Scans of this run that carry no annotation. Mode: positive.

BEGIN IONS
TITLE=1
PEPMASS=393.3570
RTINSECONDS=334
393.357 100
377.333 6
376.331 33
335.312 20
334.310 97
333.326 28
263.237 4
263.211 3
115.108 4
115.090 5
114.106 40
109.106 4
97.079 3
95.089 3
END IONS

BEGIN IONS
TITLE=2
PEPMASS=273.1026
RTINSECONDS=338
273.100 25
255.089 2
213.069 8
190.962 4
186.078 18
185.072 100
168.066 8
168.046 3
167.063 55
140.050 7
END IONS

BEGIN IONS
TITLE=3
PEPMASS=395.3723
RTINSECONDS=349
395.372 98
379.353 8
378.346 32
353.350 2
338.336 3
337.328 21
336.324 100
335.338 19
265.249 4
247.245 2
135.117 2
121.105 2
114.105 25
97.081 3
END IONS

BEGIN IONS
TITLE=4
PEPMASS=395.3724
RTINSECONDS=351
395.371 81
393.350 3
379.343 7
378.345 26
353.356 5
338.328 3
337.328 18
336.324 100
335.340 23
335.287 3
265.258 5
121.106 4
115.093 3
114.105 36
END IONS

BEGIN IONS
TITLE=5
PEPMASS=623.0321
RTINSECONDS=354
623.032 89
558.018 31
541.008 11
540.005 100
477.988 34
475.994 19
457.984 7
455.985 19
415.970 15
413.975 19
393.970 23
351.958 8
331.954 11
289.944 6
END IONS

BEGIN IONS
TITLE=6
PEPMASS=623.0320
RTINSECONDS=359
623.034 87
558.017 33
541.008 13
540.006 100
477.991 36
475.992 23
455.987 22
415.972 14
413.977 17
393.969 21
353.957 8
351.959 9
331.955 13
289.946 8
END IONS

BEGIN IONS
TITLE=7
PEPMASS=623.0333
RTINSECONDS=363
623.033 99
558.015 33
541.013 10
540.006 100
477.989 42
475.996 21
455.988 20
415.974 12
413.975 15
395.966 6
393.970 22
351.959 7
331.953 12
289.941 7
END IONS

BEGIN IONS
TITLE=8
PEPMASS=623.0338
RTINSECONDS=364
623.033 88
558.016 31
541.010 13
540.005 100
477.991 39
475.995 23
457.976 7
455.985 21
415.975 13
413.979 14
393.970 25
351.960 9
331.956 14
329.959 5
END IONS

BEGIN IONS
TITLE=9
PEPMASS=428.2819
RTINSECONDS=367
414.350 5
413.337 28
366.279 5
365.286 23
364.282 100
319.291 6
318.273 17
230.131 3
184.078 3
167.053 4
166.056 37
149.025 25
102.057 5
95.088 4
END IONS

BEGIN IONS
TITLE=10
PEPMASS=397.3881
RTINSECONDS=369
397.386 75
381.366 4
380.361 42
340.349 5
339.342 20
338.342 100
337.352 16
284.296 6
267.269 5
115.092 5
114.106 31
114.088 9
98.066 4
97.075 3
END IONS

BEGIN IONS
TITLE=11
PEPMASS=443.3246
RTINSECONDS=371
443.324 73
398.317 24
397.318 86
310.275 13
298.274 34
266.288 9
264.262 11
252.273 16
186.058 11
175.088 21
160.077 30
158.061 100
132.047 10
130.066 15
END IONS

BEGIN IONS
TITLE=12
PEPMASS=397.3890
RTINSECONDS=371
397.388 75
395.371 11
381.361 7
380.366 24
380.329 12
340.344 14
339.345 11
339.269 6
338.339 100
337.355 13
267.267 9
198.139 7
184.069 9
114.106 21
END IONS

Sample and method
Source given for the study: animalia
Instrument: maXis
Preparation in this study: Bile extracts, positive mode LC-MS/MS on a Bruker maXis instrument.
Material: bile
Method: positive mode LC-MS/MS, maXis
Study: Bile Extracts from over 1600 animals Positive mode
